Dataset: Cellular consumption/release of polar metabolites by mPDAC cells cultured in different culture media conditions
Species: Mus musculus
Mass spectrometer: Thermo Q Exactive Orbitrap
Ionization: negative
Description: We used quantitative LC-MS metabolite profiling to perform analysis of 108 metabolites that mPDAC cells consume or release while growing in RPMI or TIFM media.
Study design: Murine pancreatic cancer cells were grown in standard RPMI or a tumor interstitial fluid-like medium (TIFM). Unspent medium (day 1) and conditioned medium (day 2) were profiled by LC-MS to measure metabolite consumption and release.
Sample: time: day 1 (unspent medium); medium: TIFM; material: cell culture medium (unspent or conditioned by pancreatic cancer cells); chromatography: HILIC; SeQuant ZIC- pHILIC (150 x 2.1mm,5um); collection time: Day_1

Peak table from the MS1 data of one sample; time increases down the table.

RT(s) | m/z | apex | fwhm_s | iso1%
644 | 638.241 | 2.2e4 | 7 | -
645 | 190.020 | 1.8e5 | 14 | -
645 | 353.152 | 8.1e4 | 17 | -
645 | 117.058 | 3.6e4 | 14 | -
645 | 753.673 | 3.4e4 | 9 | -
645 | 369.064 | 2.8e4 | 9 | -
645 | 140.073 | 2.8e4 | 23 | -
646 | 196.040 | 5.5e4 | 13 | -
646 | 181.053 | 4.9e4 | 11 | -
646 | 362.998 | 3.5e4 | 8 | -
646 | 281.141 | 3.0e4 | 5 | -
646 | 141.021 | 2.6e4 | 8 | -
646 | 389.986 | 2.5e4 | 7 | -
646 | 363.986 | 2.2e4 | 9 | -
647 | 118.042 | 2.2e5 | 13 | -
647 | 78.960 | 1.3e5 | 8 | -
647 | 183.051 | 1.3e5 | 13 | -
647 | 285.021 | 5.8e4 | 11 | -
647 | 129.015 | 5.5e4 | 13 | -
647 | 423.933 | 4.9e4 | 17 | -
647 | 553.720 | 3.5e4 | 6 | -
647 | 865.192 | 2.8e4 | 12 | -
647 | 232.030 | 2.7e4 | 14 | -
647 | 242.963 | 2.7e4 | 15 | -
647 | 188.094 | 2.3e4 | 27 | -
647 | 184.969 | 2.1e4 | 11 | -
648 | 87.009 | 1.7e5 | 13 | -
648 | 232.012 | 1.2e5 | 12 | -
648 | 192.020 | 1.1e5 | 12 | -
648 | 355.013 | 1.1e5 | 14 | -
648 | 157.015 | 8.3e4 | 20 | -
648 | 421.067 | 5.1e4 | 9 | -
648 | 117.015 | 4.5e4 | 6 | -
648 | 274.106 | 4.0e4 | 14 | -
648 | 348.992 | 3.3e4 | 13 | -
648 | 120.982 | 3.1e4 | 12 | -
648 | 288.008 | 3.0e4 | 11 | -
648 | 668.548 | 2.8e4 | 15 | -
648 | 443.050 | 2.7e4 | 9 | -
648 | 332.061 | 2.6e4 | 14 | -
649 | 147.024 | 7.2e4 | 5 | -
649 | 111.021 | 3.9e4 | 14 | -
649 | 224.237 | 2.3e4 | 7 | -
649 | 73.049 | 2.3e4 | 11 | -
651 | 606.079 | 2.2e5 | 13 | 20
651 | 328.984 | 2.0e5 | 11 | 14
651 | 296.040 | 6.0e4 | 15 | -
651 | 327.987 | 5.3e4 | 11 | -
651 | 313.131 | 4.9e4 | 9 | -
651 | 90.972 | 3.5e4 | 50 | -
651 | 432.991 | 3.0e4 | 14 | -
651 | 211.028 | 2.8e4 | 11 | -
651 | 334.000 | 2.6e4 | 9 | -
651 | 159.068 | 2.0e4 | 25 | -
652 | 623.138 | 1.2e5 | 14 | -
652 | 99.009 | 1.1e5 | 11 | -
652 | 295.069 | 5.3e4 | 11 | -
652 | 134.866 | 3.3e4 | 12 | -
652 | 203.069 | 3.0e4 | 14 | -
652 | 177.030 | 2.7e4 | 18 | -
652 | 188.421 | 2.7e4 | 8 | -
652 | 256.022 | 2.7e4 | 12 | -
652 | 183.062 | 2.5e4 | 13 | -
653 | 180.062 | 2.2e5 | 13 | -
653 | 250.009 | 8.0e4 | 9 | -
653 | 346.994 | 5.4e4 | 11 | -
653 | 132.924 | 5.3e4 | 42 | -
653 | 246.970 | 5.2e4 | 12 | -
653 | 77.015 | 4.9e4 | 11 | -
653 | 324.948 | 4.7e4 | 14 | -
653 | 132.869 | 3.3e4 | 12 | -
653 | 345.013 | 2.9e4 | 12 | -
653 | 124.003 | 2.7e4 | 38 | -
653 | 159.435 | 2.5e4 | 19 | -
653 | 177.042 | 2.5e4 | 32 | -
653 | 205.874 | 2.0e4 | 17 | -
653 | 340.794 | 2.0e4 | 8 | -
654 | 168.992 | 2.1e5 | 13 | -
654 | 320.998 | 1.9e5 | 12 | 14
654 | 147.025 | 9.8e4 | 12 | -
654 | 147.026 | 9.1e4 | 7 | -
654 | 134.037 | 8.1e4 | 8 | -
654 | 398.975 | 4.6e4 | 13 | -
654 | 122.968 | 4.3e4 | 20 | -
654 | 342.959 | 4.0e4 | 15 | -
654 | 336.901 | 4.0e4 | 24 | -
654 | 753.661 | 3.6e4 | 11 | -
654 | 354.029 | 3.4e4 | 14 | -
654 | 147.013 | 3.0e4 | 8 | -
654 | 77.970 | 2.6e4 | 25 | -
654 | 142.918 | 2.6e4 | 38 | -
654 | 147.005 | 2.3e4 | 8 | -
654 | 148.051 | 2.2e4 | 19 | -
654 | 172.971 | 2.1e4 | 15 | -
655 | 325.030 | 1.2e5 | 18 | -
655 | 258.923 | 5.2e4 | 24 | -
655 | 188.941 | 4.1e4 | 13 | -
655 | 326.014 | 2.7e4 | 8 | -
655 | 159.552 | 2.4e4 | 26 | -
657 | 154.063 | 6.3e4 | 23 | -
